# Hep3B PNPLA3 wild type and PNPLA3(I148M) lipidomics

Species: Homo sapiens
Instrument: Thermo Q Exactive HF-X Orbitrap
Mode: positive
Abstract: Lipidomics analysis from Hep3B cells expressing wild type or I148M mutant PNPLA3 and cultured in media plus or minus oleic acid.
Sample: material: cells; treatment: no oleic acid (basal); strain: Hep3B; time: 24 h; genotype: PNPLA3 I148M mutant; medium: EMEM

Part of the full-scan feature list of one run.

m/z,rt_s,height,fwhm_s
226.9584,1299,9.4e5,5
1053.9270,1299,6.6e5,18
438.3784,1300,1.6e6,4
686.6571,1300,8.0e5,11
302.7926,1300,7.9e5,12
672.5258,1300,7.4e5,23
674.6179,1300,6.3e5,12
922.8751,1301,3.9e6,5
873.2385,1301,3.6e6,4
888.5264,1301,3.5e6,4
889.5419,1301,2.5e6,4
874.2295,1301,2.1e6,4
1079.9453,1301,9.9e5,22
394.3525,1301,9.1e5,25
551.5031,1302,7.0e6,4
1011.9142,1302,3.5e6,6
666.6005,1302,2.3e6,18
704.6303,1302,1.7e6,249
220.2039,1302,1.4e6,4
482.4050,1302,1.4e6,222
220.2102,1302,1.1e6,4
758.6803,1303,3.8e6,4
746.6568,1303,3.7e6,14
1339.2782,1303,3.6e6,4
383.3670,1303,2.7e6,5
663.6080,1303,1.4e6,4
1300.2623,1304,4.3e6,4
1316.2961,1304,4.1e6,4
680.6337,1304,2.8e6,5
759.6742,1304,2.1e6,28
1353.2959,1304,1.9e6,8
1531.4303,1304,1.7e6,4
972.8945,1304,5.8e6,9
674.6711,1304,5.5e6,5
1982.9203,1304,4.0e6,4
658.6516,1304,1.5e6,4
556.4418,1304,1.2e6,47
314.2920,1304,1.2e6,6
1309.2506,1305,7.0e6,5
273.2574,1305,6.6e6,5
201.1636,1305,4.9e6,6
261.2575,1305,3.2e6,6
214.4390,1305,2.4e6,15
235.2418,1305,1.7e6,6
219.6492,1305,1.2e6,4
231.2105,1305,1.1e6,5
249.2572,1305,1.0e6,4
229.1949,1306,6.0e6,6
247.2418,1306,5.6e6,6
233.2262,1306,5.3e6,6
219.2106,1306,4.9e6,6
203.1794,1306,4.8e6,6
371.4330,1306,4.8e6,6
367.2869,1306,4.7e6,6
313.2885,1306,2.9e6,7
299.2731,1306,2.6e6,5
327.3043,1306,2.3e6,5
245.2262,1306,2.3e6,6
1331.2271,1306,2.2e6,6
285.2573,1306,1.9e6,6
205.1949,1306,1.9e6,7
219.7603,1306,1.6e6,4
255.2104,1306,1.5e6,5
219.8719,1306,1.3e6,4
512.4159,1306,1.1e6,50
271.2418,1306,1.1e6,6
219.2013,1306,1.0e6,4
743.6407,1306,7.2e5,22
1302.2064,1307,6.9e6,5
217.1950,1307,4.1e6,7
651.6070,1307,2.4e6,4
1352.2933,1307,2.0e6,8
218.9777,1307,1.6e6,4
207.2106,1307,1.6e6,12
221.2262,1307,1.5e6,7
368.2810,1307,1.4e6,5
1306.3330,1307,1.4e6,4
219.0892,1307,1.4e6,4
218.8662,1307,1.4e6,4
372.4457,1307,1.3e6,6
1305.3476,1307,1.2e6,4
689.5629,1307,8.3e5,4
571.4603,1307,7.9e5,28
1324.1808,1308,3.7e6,5
673.5886,1308,3.5e6,6
1034.9105,1309,1.8e6,9
1005.8569,1309,1.2e6,28
878.8149,1309,7.8e5,33
1062.9418,1310,1.8e6,6
680.4797,1310,1.8e6,29
1950.8610,1310,1.8e6,8
998.9095,1310,1.3e6,6
1334.2497,1310,1.2e6,6
925.8190,1310,1.0e6,4
724.5140,1310,6.4e5,19
1300.2614,1311,6.4e6,4
1276.1923,1311,2.6e6,4
1924.8538,1311,2.2e6,4
394.3524,1311,9.4e5,41
663.4533,1312,3.9e6,76
369.2174,1312,1.2e6,6
1289.1322,1312,7.0e5,5
1897.7430,1312,7.4e6,6
723.6012,1312,6.1e6,86
210.3059,1312,5.4e6,4
1896.7726,1312,5.2e6,4
993.9362,1312,4.5e6,4
1931.8187,1312,4.4e6,6
210.4174,1312,3.9e6,4
210.1944,1312,3.6e6,4
210.3124,1312,2.5e6,4
737.6952,1312,2.3e6,4
369.3867,1312,2.2e6,4
214.4380,1312,1.8e6,10
210.4238,1312,1.7e6,4
210.2009,1312,1.6e6,4
369.2921,1312,1.2e6,9
760.6715,1312,1.1e6,12
628.4992,1312,9.2e5,32
1028.9154,1312,8.4e5,25
625.5917,1312,8.2e5,4
241.1949,1312,7.4e5,13
1033.9653,1312,7.3e5,11
210.6408,1312,6.4e5,4
686.6536,1312,6.3e5,122
1272.1544,1313,5.1e6,5
725.6876,1313,2.1e6,86
301.2886,1313,2.1e6,9
386.3776,1313,1.7e6,5
1290.2088,1313,1.3e6,5
367.3355,1313,7.8e5,12
688.5205,1313,6.2e5,192
751.6357,1314,2.8e6,5
729.6593,1314,2.5e6,223
1006.8600,1314,7.6e5,16
1008.8955,1315,4.5e6,5
664.4566,1315,2.1e6,24
1906.8084,1315,1.9e6,4
864.8375,1315,1.1e6,8
1996.8537,1315,1.1e6,8
767.6093,1315,7.1e5,4
1010.9102,1316,6.5e6,11
852.7992,1316,1.1e6,30
839.8253,1316,7.1e5,4
603.5351,1316,6.7e5,10
991.8639,1317,4.3e6,5
1036.9253,1317,3.3e6,15
1281.2179,1317,2.4e6,5
1042.9339,1317,1.6e6,4
1007.8396,1317,1.6e6,4
969.6680,1317,1.2e6,5
952.2416,1317,1.2e6,5
713.6550,1317,1.0e6,32
760.5834,1317,1.0e6,188
1930.7740,1317,9.9e5,4
848.7697,1317,7.1e5,21
1053.9301,1317,6.8e5,15
822.7547,1317,6.5e5,29
1386.2868,1317,5.9e5,5
681.5945,1317,5.8e5,192
903.8199,1317,5.8e5,14
687.6299,1318,5.7e6,9
981.8234,1318,5.1e6,5
1016.9206,1318,4.4e6,5
577.5186,1318,3.6e6,5
1002.9423,1318,1.9e6,5
1903.7565,1318,1.7e6,4
537.5353,1318,9.3e5,188
1015.9333,1318,9.1e5,8
746.5625,1318,8.2e5,39
708.6090,1318,7.3e5,39
672.5253,1318,7.3e5,37
246.2426,1318,6.1e5,35
1013.9274,1319,4.8e6,13
1877.7412,1319,1.3e6,5
371.3677,1319,1.2e6,4
1948.8498,1319,1.2e6,4
1301.1946,1319,1.0e6,4
1000.9110,1319,8.2e5,6
1300.1895,1319,7.8e5,4
512.3008,1319,7.4e5,184
1292.2226,1319,6.3e5,5
397.3828,1319,6.1e5,18
670.6512,1319,5.7e5,4
661.6127,1320,5.6e6,8
1295.2341,1320,5.5e6,5
1310.2507,1320,2.7e6,7
1935.8444,1320,1.6e6,4
1335.2644,1320,1.5e6,5
656.6335,1320,1.4e6,5
214.4408,1320,8.9e5,14
1304.2227,1320,6.3e5,5
1321.2500,1321,6.9e6,5
551.5034,1321,2.5e6,6
956.8128,1321,2.0e6,9
1278.2088,1321,1.4e6,6
1959.8485,1321,1.1e6,6
1574.4836,1321,1.0e6,8
659.5989,1321,7.2e5,13
1326.2045,1321,5.9e5,6
1347.2652,1321,2.4e6,4
1411.2964,1321,1.7e6,5
1851.7265,1321,1.2e6,8
633.5817,1321,1.2e6,7
1599.4969,1321,1.0e6,5
703.6543,1321,8.8e5,184
211.1329,1321,8.2e5,188
927.5692,1321,6.1e5,8
990.9053,1322,4.0e6,8
777.6520,1322,1.8e6,5
1437.3122,1322,1.6e6,4
383.3305,1322,9.7e5,6
605.5495,1322,9.6e5,5
639.5822,1322,7.7e5,185
955.8089,1323,3.1e6,9
1689.5408,1323,1.2e6,7
926.5864,1323,9.1e5,5
942.8437,1323,6.7e5,6
1050.9425,1323,6.6e5,8
1716.5632,1323,6.4e5,4
944.3077,1323,5.8e5,7
803.6671,1324,5.8e5,4
607.5661,1325,2.2e6,5
352.2457,1325,7.9e5,35
689.6416,1325,7.6e5,12
734.6811,1325,7.0e5,5
760.6961,1325,6.2e5,11
635.5973,1326,4.3e6,6
964.8909,1326,4.0e6,5
579.5347,1326,1.7e6,5
1825.7120,1326,9.8e5,5
1800.6974,1326,7.5e5,5
929.7927,1327,2.9e6,5
549.4870,1327,1.0e6,6
1283.2332,1327,8.6e5,5
1022.9116,1327,5.7e5,5
668.6167,1328,1.9e6,185
663.6340,1328,1.3e6,6
656.6339,1328,1.1e6,6
1024.9267,1328,8.5e5,10
523.4720,1328,7.3e5,6
1295.2346,1329,4.0e6,5
979.8660,1329,2.3e6,6
719.6492,1329,1.0e6,192
1361.2816,1329,8.4e5,6
1030.9364,1329,8.0e5,6
995.8413,1329,7.4e5,6
953.8508,1331,1.8e6,6
1004.9221,1331,8.0e5,5
675.6265,1331,6.6e5,11
1090.9721,1332,8.0e5,6
1349.2816,1335,3.8e6,5
679.6348,1335,8.1e5,61
942.8831,1335,6.2e5,5
1380.2476,1336,3.3e6,5
1047.9828,1336,2.4e6,5
1358.2711,1336,1.6e6,5
243.2108,1336,1.5e6,5
257.2263,1336,1.2e6,5
287.2732,1336,1.1e6,5
215.1795,1336,1.0e6,5
752.6909,1336,9.9e5,5
918.8840,1336,6.0e5,10
233.2263,1336,5.7e5,5
723.6779,1337,1.9e6,6
892.8686,1338,2.5e6,6
1401.3126,1338,1.9e6,7
722.6807,1338,1.9e6,5
619.6018,1338,6.4e5,6
748.6963,1339,4.3e6,5
1036.9264,1339,2.3e6,4
1019.8958,1339,2.1e6,4
1064.9567,1339,1.9e6,10
1041.9563,1339,1.8e6,6
1070.9686,1339,7.2e5,5
1035.8729,1339,6.1e5,5
1668.5641,1339,5.8e5,4
927.8341,1340,7.4e5,5
993.8820,1340,7.0e6,5
1038.9408,1340,3.5e6,7
866.8531,1340,3.0e6,5
1044.9524,1340,2.8e6,4
1009.8557,1340,1.7e6,5
593.5868,1340,1.6e6,5
715.6606,1340,9.9e5,6
979.9063,1340,7.0e5,4
1454.3458,1340,5.8e5,8
1427.3281,1342,2.8e6,4
273.1847,1342,1.1e6,54
1641.5425,1342,7.5e5,6
408.3683,1342,6.3e5,61
391.2836,1343,1.2e6,52
282.2790,1343,1.1e6,192
285.2423,1343,7.5e5,48
779.6675,1343,7.2e5,5
214.4365,1343,7.1e5,14
1365.3040,1343,7.0e5,7
403.2325,1343,6.3e5,8
579.5343,1343,6.1e5,13
1306.2389,1344,6.7e6,5
746.6581,1344,4.1e6,182
1328.2171,1344,4.0e6,5
243.2107,1344,2.4e6,5
1980.8372,1344,2.2e6,5
257.2261,1344,1.8e6,5
383.3669,1344,1.6e6,12
259.2418,1344,1.6e6,5
287.2731,1344,1.6e6,5
215.1793,1344,1.5e6,5
1021.9660,1344,1.2e6,5
273.2573,1344,1.2e6,5
707.6054,1344,1.2e6,57
551.5031,1344,1.1e6,8
219.6496,1344,1.1e6,5
233.2262,1344,1.1e6,4
247.2418,1344,1.1e6,5
203.1793,1344,1.0e6,5
1005.8564,1344,9.7e5,23
737.6958,1344,9.0e5,5
452.3945,1344,8.3e5,192
229.1949,1344,8.3e5,5
367.2861,1344,7.8e5,4
219.7611,1344,7.8e5,4
219.5381,1344,7.5e5,5
371.4339,1344,7.5e5,6
201.1636,1344,7.0e5,5
219.2106,1344,6.9e5,5
313.2885,1344,6.4e5,5
217.1949,1344,5.8e5,5
285.2575,1344,5.6e5,3
419.3153,1345,3.7e6,48
256.2633,1345,9.0e5,51
603.5343,1345,7.4e5,4
371.3154,1345,6.6e5,20
739.5730,1345,5.9e5,26
1012.9256,1346,2.8e6,6
1363.2958,1346,1.1e6,9
1615.5267,1347,1.6e6,7
689.6437,1348,2.1e6,12
1934.8073,1348,6.4e5,6
1337.2824,1348,5.7e5,6
1018.9362,1349,4.6e6,5
577.5190,1349,2.7e6,5
1907.7895,1349,1.3e6,4
1005.9550,1349,9.4e5,9
1028.9622,1349,1.9e6,6
1881.7719,1350,1.0e6,4
1377.3140,1350,7.6e5,4
663.6283,1351,4.4e6,6
957.8247,1351,2.7e6,6
800.7273,1351,2.3e6,6
551.5033,1351,2.3e6,6
710.6817,1351,7.0e5,5
1629.5440,1351,6.6e5,4
992.9206,1352,3.7e6,5
1855.7564,1352,9.1e5,4
826.7424,1353,2.5e6,5
546.2850,1353,8.2e5,164
1008.9004,1353,5.6e5,4
1172.9579,1354,6.0e5,6
880.8704,1354,6.0e5,5
1283.0684,1357,6.2e5,5
998.8924,1358,1.1e6,4
290.2688,1359,6.0e5,189
750.7125,1360,2.1e6,5
981.8845,1361,1.3e6,6
1483.3910,1361,6.8e5,5
1032.9528,1361,6.0e5,6
1042.9746,1362,3.4e6,7
1263.1870,1362,1.2e6,6
920.9005,1364,3.1e6,6
647.6351,1364,6.1e5,8
955.8669,1365,8.7e5,6
986.8851,1365,5.8e5,34
1092.9896,1365,5.7e5,5
1212.9900,1366,1.7e6,6
1436.3112,1367,1.4e6,6
1076.0145,1367,7.1e5,5
894.8848,1368,3.5e6,6
621.6191,1368,1.6e6,6
1066.9738,1368,8.5e5,6
776.7277,1369,1.4e6,6
1457.3747,1369,1.1e6,6
1483.3900,1369,6.5e5,5
750.7123,1369,1.5e6,5
1040.9572,1372,8.5e5,5
1073.9870,1372,5.7e5,5
1021.9127,1373,1.6e6,5
802.7428,1373,7.5e5,7
717.6727,1374,5.7e5,7
995.8976,1375,4.6e6,6
1046.9681,1375,2.0e6,6
1011.8690,1375,1.5e6,6
577.5188,1376,8.2e5,6
1379.3282,1378,3.3e6,5
384.3256,1378,9.8e5,189
663.6396,1378,9.3e5,145
698.6807,1378,7.3e5,5
1384.2837,1378,6.3e5,4
691.6605,1379,1.2e6,7
